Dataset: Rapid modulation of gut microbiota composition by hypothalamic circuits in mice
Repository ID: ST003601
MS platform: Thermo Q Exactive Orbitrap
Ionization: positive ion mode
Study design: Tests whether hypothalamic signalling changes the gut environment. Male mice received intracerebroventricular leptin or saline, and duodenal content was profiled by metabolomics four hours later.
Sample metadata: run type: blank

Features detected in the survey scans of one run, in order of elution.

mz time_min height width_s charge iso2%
445.2878 6.26 4.6e4 13 - -
477.3092 6.26 3.3e4 203 - -
202.1800 6.26 2.8e4 29 - -
105.1103 6.26 2.8e4 103 - -
197.1284 6.26 2.4e4 68 - -
76.0394 6.31 3.5e5 19 - -
98.0964 6.31 2.8e5 13 - -
130.0611 6.31 1.5e5 338 - -
533.3250 6.31 4.7e4 13 - -
127.0614 6.31 3.8e4 193 - -
217.1545 6.31 3.3e4 23 - -
186.0873 6.31 2.3e4 23 - -
119.1382 6.37 2.5e5 19 - -
145.1083 6.37 1.1e5 90 - -
181.8992 6.37 5.2e4 74 - -
164.9673 6.37 4.0e4 148 - -
162.0661 6.37 3.7e4 249 - -
282.1002 6.37 3.2e4 297 - -
182.0091 6.37 3.0e4 48 - -
114.1277 6.42 1.0e5 23 - -
194.0481 6.42 4.1e4 122 - -
117.0658 6.42 4.0e4 26 - -
212.1644 6.42 3.7e4 58 - -
154.0862 6.42 3.6e4 26 - -
187.0865 6.42 2.8e4 129 - -
212.1028 6.42 2.7e4 42 - -
224.8921 6.42 2.6e4 58 - -
148.0604 6.48 1.4e5 145 - -
81.0424 6.48 1.1e5 26 - -
192.9444 6.48 9.5e4 83 - -
256.1541 6.48 8.6e4 16 - -
208.9183 6.48 7.8e4 80 - -
250.1780 6.48 3.8e4 16 - -
178.0610 6.48 3.1e4 103 - -
180.0766 6.48 2.9e4 138 - -
138.9953 6.48 2.8e4 26 - -
144.9762 6.48 2.8e4 45 - -
149.0710 6.48 2.5e4 39 - -
79.9898 6.53 5.2e5 22 - -
110.0964 6.53 1.5e5 19 - -
108.0575 6.53 1.2e5 322 - -
217.1044 6.53 1.1e5 196 - -
282.2788 6.53 8.3e4 125 - -
300.2892 6.53 7.6e4 19 - -
137.0651 6.53 4.4e4 267 - -
355.3394 6.53 4.2e4 103 - -
125.9388 6.53 4.1e4 58 - -
109.0760 6.53 4.0e4 83 - -
134.0447 6.53 3.8e4 51 - -
182.0924 6.53 3.4e4 29 - -
99.0917 6.53 3.1e4 26 - -
156.0655 6.53 2.8e4 45 - -
137.1073 6.53 2.8e4 58 - -
392.3152 6.53 2.7e4 39 - -
79.0303 6.53 2.2e4 29 - -
168.1131 6.53 2.1e4 64 - -
372.2894 6.53 2.0e4 23 - -
172.1330 6.58 2.1e5 16 - -
165.9254 6.58 6.3e4 148 - -
400.3206 6.58 5.0e4 119 - -
82.0653 6.58 4.4e4 58 - -
220.9774 6.58 4.4e4 93 - -
145.9792 6.58 4.3e4 212 - -
212.1391 6.58 3.3e4 90 - -
132.1070 6.58 3.1e4 39 - -
110.5218 6.58 2.9e4 26 - -
227.1387 6.58 2.1e4 23 - -
179.1541 6.64 5.3e4 13 - -
355.2834 6.64 4.2e4 74 - -
768.5518 6.64 4.0e4 39 - -
225.1232 6.64 3.6e4 29 - -
146.1539 6.64 2.1e4 29 - -
130.0499 6.69 4.4e5 38 - -
83.0807 6.69 4.1e5 16 - -
67.0418 6.69 3.8e5 38 - -
533.3251 6.69 2.1e5 10 - -
224.1278 6.69 8.1e4 19 - -
214.1436 6.69 3.8e4 96 - -
326.3050 6.69 3.8e4 54 - -
125.0759 6.69 3.7e4 29 - -
201.9757 6.69 3.6e4 38 - -
210.1123 6.69 3.3e4 16 - -
105.0447 6.69 2.8e4 55 - -
231.1702 6.69 2.8e4 19 - -
331.2832 6.69 2.6e4 45 - -
190.1072 6.69 2.6e4 32 - -
142.0611 6.69 2.0e4 29 - -
61.0399 6.74 5.1e5 64 - -
174.1488 6.74 4.7e5 16 - -
156.1450 6.74 4.7e5 13 - -
275.0481 6.74 2.9e5 10 - -
157.1352 6.74 2.2e5 19 - -
198.9067 6.74 7.5e4 93 - -
87.0552 6.74 5.9e4 141 - -
256.2632 6.74 5.4e4 173 - -
167.0563 6.74 5.0e4 109 - -
154.0612 6.74 4.5e4 167 - -
234.0768 6.74 4.2e4 112 - -
183.1127 6.74 3.3e4 22 - -
330.2785 6.74 3.0e4 54 - -
441.3401 6.74 2.1e4 77 - -
185.0920 6.80 4.0e4 109 - -
134.1176 6.80 2.8e4 48 - -
292.2267 6.80 2.7e4 77 - -
369.3509 6.85 5.4e4 67 - -
135.0915 6.85 2.3e4 48 - -
122.0713 6.85 2.3e4 42 - -
61.0400 6.90 5.0e5 32 - -
154.1226 6.90 2.4e5 19 - -
136.1001 6.90 1.8e5 13 - -
84.0443 6.90 1.6e5 16 - -
147.9836 6.90 9.2e4 270 - -
131.1203 6.90 7.1e4 16 - -
110.0545 6.90 4.8e4 429 - -
194.0923 6.90 3.0e4 103 - -
194.0481 6.90 2.9e4 25 - -
124.0392 6.90 2.7e4 29 - -
83.0810 6.95 4.5e5 48 - -
103.9551 6.95 1.5e5 228 - -
225.9594 6.95 1.2e5 100 - -
113.0345 6.95 6.8e4 96 - -
105.0699 6.95 3.8e4 51 - -
215.1253 6.95 2.1e4 16 - -
130.0499 7.01 5.0e5 74 - -
152.1070 7.01 1.7e5 19 - -
192.1002 7.01 6.5e4 16 - -
254.1748 7.01 4.4e4 13 - -
186.0871 7.01 2.9e4 22 - -
83.0398 7.06 4.0e5 25 - -
223.9881 7.06 1.4e5 151 - -
123.9714 7.06 4.3e4 22 - -
67.0418 7.11 4.8e5 25 - -
117.1225 7.11 3.1e5 22 - -
145.1082 7.11 9.1e4 16 - -
167.0815 7.11 5.7e4 160 - -
242.1496 7.11 4.6e4 192 - -
308.0906 7.11 3.7e4 112 - -
177.0770 7.11 3.1e4 32 - -
110.0200 7.17 4.1e5 48 - -
142.1273 7.17 3.7e5 13 - -
196.1695 7.17 1.9e5 10 - -
142.1302 7.17 1.8e5 16 - -
142.1679 7.17 1.7e5 13 - -
70.0652 7.17 1.6e5 45 - -
142.0759 7.17 7.9e4 16 - -
142.1337 7.17 7.8e4 13 - -
85.0606 7.17 7.4e4 125 - -
127.0502 7.17 7.2e4 106 - -
144.1383 7.17 5.2e4 74 - -
171.1127 7.17 3.7e4 125 - -
166.0723 7.17 3.4e4 67 - -
75.0998 7.22 4.2e5 13 - -
83.0806 7.22 4.0e5 19 1 10
143.1201 7.22 2.6e5 16 - -
101.0710 7.22 1.4e5 151 - -
153.1022 7.22 9.0e4 173 - -
227.9563 7.22 7.6e4 96 - -
103.0865 7.22 6.5e4 29 - -
149.0709 7.22 4.1e4 96 - -
184.1080 7.22 3.9e4 106 - -
200.1643 7.27 2.2e5 16 - -
61.0287 7.27 1.7e5 151 - -
186.1125 7.27 1.0e5 19 - -
265.1544 7.27 8.5e4 13 - -
83.0690 7.27 7.7e4 122 - -
114.0550 7.27 7.4e4 160 - -
195.1492 7.27 4.2e4 90 - -
228.1341 7.27 3.7e4 135 - -
211.1076 7.27 3.3e4 74 - -
181.0971 7.27 3.0e4 225 - -
95.0852 7.27 2.9e4 287 - -
80.0326 7.27 2.7e4 138 - -
79.9898 7.33 4.7e5 87 - -
83.0407 7.33 4.0e5 19 - -
102.0549 7.33 3.0e5 112 - -
117.1041 7.33 2.5e5 13 - -
329.3240 7.33 1.6e5 424 - -
87.0915 7.33 1.4e5 13 - -
169.0971 7.33 9.0e4 176 - -
167.1178 7.33 7.4e4 167 - -
171.0763 7.33 7.1e4 58 - -
390.2997 7.33 5.2e4 163 - -
139.0939 7.33 4.5e4 32 - -
158.0811 7.33 4.0e4 128 - -
131.0533 7.33 3.6e4 54 - -
189.8882 7.33 3.6e4 74 - -
121.0760 7.33 3.1e4 19 - -
610.5388 7.33 3.1e4 38 - -
634.5400 7.33 3.0e4 57 - -
214.1547 7.33 2.7e4 35 - -
186.1488 7.38 4.9e5 13 - -
129.0658 7.38 3.0e5 128 - -
199.9753 7.38 1.3e5 90 - -
357.3553 7.38 1.1e5 122 - -
81.0643 7.38 6.6e4 138 - -
280.2630 7.38 5.8e4 116 - -
199.1805 7.38 5.8e4 84 - -
83.0736 7.38 4.4e4 154 - -
212.1028 7.38 3.6e4 45 - -
292.2268 7.38 3.2e4 52 - -
125.0759 7.38 2.8e4 36 - -
184.9329 7.43 2.3e5 100 - -
230.9147 7.43 1.4e5 90 - -
136.0870 7.43 1.3e5 26 - -
211.9518 7.43 3.2e4 45 - -
172.0966 7.43 2.7e4 32 - -
168.0767 7.49 1.8e5 405 - -
174.1489 7.49 1.4e5 10 - -
196.9096 7.49 8.5e4 100 - -
105.9534 7.49 7.9e4 157 - -
241.0016 7.49 7.9e4 106 - -
511.3273 7.49 5.3e4 16 - -
89.5066 7.49 5.0e4 176 - -
284.2944 7.49 4.7e4 74 - -
211.1440 7.49 3.8e4 128 - -
201.9756 7.49 3.5e4 52 - -
231.1702 7.49 3.1e4 48 - -
201.9908 7.49 3.0e4 45 - -
152.1181 7.49 3.0e4 61 - -
376.3207 7.54 2.6e5 398 - -
186.9299 7.54 1.4e5 106 - -
84.0443 7.54 1.4e5 36 - -
232.9116 7.54 1.0e5 87 - -
114.0620 7.54 4.4e4 61 - -
183.1128 7.54 3.9e4 87 - -
804.5490 7.54 3.6e4 48 - -
247.8468 7.54 3.4e4 71 - -
146.1538 7.54 3.3e4 23 - -
182.9808 7.54 2.8e4 29 - -
118.1226 7.60 2.5e5 16 - -
101.0790 7.60 1.8e5 180 - -
124.0586 7.60 1.2e5 119 - -
153.0658 7.60 8.2e4 163 - -
97.0760 7.60 8.0e4 183 - -
197.1285 7.60 4.5e4 87 - -
216.1957 7.60 3.8e4 176 - -
392.3155 7.60 3.5e4 29 - -
135.0790 7.60 3.5e4 39 - -
217.1546 7.60 3.3e4 29 - -
105.1103 7.60 3.0e4 39 - -
161.1072 7.60 3.0e4 26 - -
180.1381 7.60 3.0e4 23 - -
372.2895 7.60 2.8e4 80 - -
62.0603 7.65 3.1e5 39 - -
188.1280 7.65 2.5e5 112 - -
83.0658 7.65 1.2e5 52 - -
172.1331 7.65 9.7e4 23 - -
165.1022 7.65 7.8e4 144 - -
324.2893 7.65 6.7e4 122 - -
106.0685 7.65 6.0e4 71 - -
154.0862 7.65 4.3e4 83 - -
109.0760 7.65 3.7e4 35 - -
157.1336 7.65 3.4e4 71 - -
158.1539 7.71 3.1e5 13 - -
66.0340 7.71 2.4e5 225 - -
112.0757 7.71 7.3e4 128 - -
110.5216 7.71 5.8e4 39 - -
809.5844 7.71 4.7e4 35 - -
202.1072 7.71 4.3e4 35 - -
135.0916 7.71 3.7e4 42 - -
138.0549 7.71 3.5e4 61 - -
98.0713 7.71 3.4e4 45 - -
212.1392 7.71 3.1e4 51 - -
83.0809 7.76 2.8e5 32 - -
399.3576 7.76 2.6e5 16 - -
178.0610 7.76 5.0e4 61 - -
182.0924 7.76 4.6e4 340 - -
61.0480 7.76 3.7e4 29 - -
441.3399 7.76 3.0e4 32 - -
203.1390 7.81 7.6e4 52 - -
111.0917 7.81 7.1e4 77 - -
101.1074 7.81 2.5e4 42 - -
782.5691 7.87 3.8e5 42 1 -
784.5839 7.87 1.8e5 42 - -
145.1083 7.87 1.2e5 52 - -
810.6003 7.87 1.1e5 36 1 -
780.5512 7.87 1.1e5 58 - -
196.1332 7.87 8.0e4 13 - -
808.5818 7.87 7.6e4 42 - -
134.0712 7.87 7.1e4 122 - -
238.0991 7.87 5.2e4 36 - -
172.1524 7.87 3.4e4 42 - -
121.0396 7.87 3.3e4 19 - -
137.1074 7.87 2.8e4 29 - -
113.0709 7.92 1.6e5 122 - -
137.0709 7.92 6.5e4 173 - -
224.1279 7.92 4.5e4 35 - -
355.2834 7.97 2.9e4 26 - -
132.0768 8.03 2.9e5 87 - -
186.1124 8.03 1.6e5 10 - -
785.5867 8.03 7.4e4 61 - -
818.5886 8.03 6.0e4 35 1 -
781.5532 8.03 4.8e4 64 - -
132.0967 8.03 4.4e4 22 - -
84.2845 8.03 3.2e4 35 - -
204.1230 8.03 3.2e4 26 - -
91.0883 8.03 2.9e4 19 - -
190.1074 8.03 2.8e4 48 - -
60.0811 8.08 4.4e5 138 - -
180.1455 8.08 3.9e5 13 - -
245.1332 8.08 3.2e5 19 - -
173.1284 8.08 2.6e5 13 - -
806.5539 8.08 2.4e5 16 1 -
790.5587 8.08 2.3e5 22 1 -
834.5847 8.08 1.1e5 16 - -
115.0753 8.08 7.0e4 77 - -
92.0368 8.08 6.4e4 520 - -
109.0223 8.08 4.9e4 64 - -
114.0621 8.08 4.0e4 16 - -
214.1184 8.08 3.5e4 61 - -
122.0713 8.08 3.4e4 58 - -
105.0446 8.08 3.0e4 93 - -
564.3582 8.08 2.4e4 29 - -
133.0607 8.08 2.3e4 22 - -
76.0393 8.13 3.1e5 29 - -
774.5631 8.13 9.1e4 13 - -
816.5727 8.13 7.1e4 19 - -
95.0636 8.13 6.0e4 55 - -
81.0483 8.13 5.5e4 39 - -
772.5481 8.13 4.4e4 19 - -
167.0927 8.13 3.8e4 132 - -
734.5670 8.13 3.2e4 16 - -
326.3049 8.13 2.7e4 35 - -
788.5436 8.19 1.9e5 22 1 -
131.0926 8.19 1.7e5 45 - -
202.1801 8.19 1.3e5 13 - -
132.1070 8.19 3.5e4 39 - -
71.0604 8.19 2.4e4 22 - -
305.1843 8.24 1.6e5 16 - -
275.1842 8.24 5.7e4 22 - -
62.0603 8.29 4.2e5 38 - -
83.0396 8.29 3.4e5 29 - -
678.4697 8.35 3.9e5 10 - -
83.0804 8.35 3.5e5 35 - -
198.0953 8.35 2.7e5 10 - -
66.0340 8.35 2.3e5 16 - -
276.0379 8.35 2.1e5 10 - -
704.4473 8.35 1.9e5 13 - -
220.0771 8.35 1.8e5 13 - -
718.4644 8.35 1.6e5 16 - -
82.0527 8.35 9.5e4 173 - -
846.5467 8.35 9.4e4 10 - -
85.0740 8.35 8.8e4 13 - -
148.0966 8.35 8.2e4 42 - -
109.5216 8.35 7.0e4 42 - -
105.0449 8.35 5.5e4 42 - -
185.0920 8.35 5.1e4 206 - -
73.0284 8.35 3.7e4 19 - -
156.1131 8.35 3.6e4 67 - -
126.1025 8.35 3.0e4 35 - -
61.0399 8.40 3.6e5 38 - -
650.4387 8.40 3.5e5 19 - -
76.0393 8.40 3.4e5 13 - -
307.0357 8.40 2.9e5 13 - -
83.0646 8.40 1.8e5 16 - -
180.0766 8.40 4.7e4 106 - -
89.0346 8.40 4.5e4 22 - -
197.0986 8.45 3.7e5 10 - -
76.0757 8.45 2.1e5 32 - -
111.0202 8.51 6.1e4 112 - -
204.1228 8.51 5.2e4 16 - -
280.0699 8.56 4.0e5 13 - -
69.0448 8.56 1.9e5 128 - -
636.4222 8.56 1.7e5 19 - -
140.1225 8.56 1.2e5 10 - -
84.0443 8.56 9.7e4 83 - -
692.4476 8.56 7.4e4 16 - -
210.1123 8.56 4.8e4 100 - -
113.0457 8.56 4.3e4 38 - -
310.3098 8.56 4.2e4 38 - -
238.0990 8.56 3.6e4 22 - -
195.1128 8.56 2.6e4 74 - -
139.0748 8.61 4.4e5 10 - -
159.1126 8.61 2.7e5 13 - -
120.0556 8.61 2.6e5 806 - -
111.0553 8.61 2.5e5 131 - -
128.0818 8.61 2.2e5 106 - -
127.0866 8.61 2.2e5 112 - -
181.9881 8.61 1.3e5 87 - -
130.0973 8.61 1.2e5 22 - -
108.0575 8.61 1.1e5 318 - -
126.0661 8.61 1.1e5 241 - -
117.0658 8.61 1.1e5 35 - -
131.5334 8.61 8.4e4 26 - -
95.0634 8.61 7.5e4 26 - -
145.0971 8.61 6.9e4 32 - -
114.0705 8.61 6.3e4 38 - -
92.0022 8.61 5.9e4 51 - -
130.5332 8.61 5.8e4 64 - -
142.0973 8.61 5.6e4 54 - -
154.9901 8.61 5.2e4 29 - -
200.1029 8.61 4.5e4 170 - -
135.0792 8.61 3.9e4 67 - -
186.1235 8.61 3.4e4 54 - -
179.1178 8.61 2.6e4 80 - -
76.0393 8.67 3.9e5 32 - -
703.5742 8.67 3.2e5 19 1 -
115.0865 8.67 2.9e5 122 - -
113.0709 8.67 1.9e5 45 - -
81.0423 8.67 1.8e5 77 - -
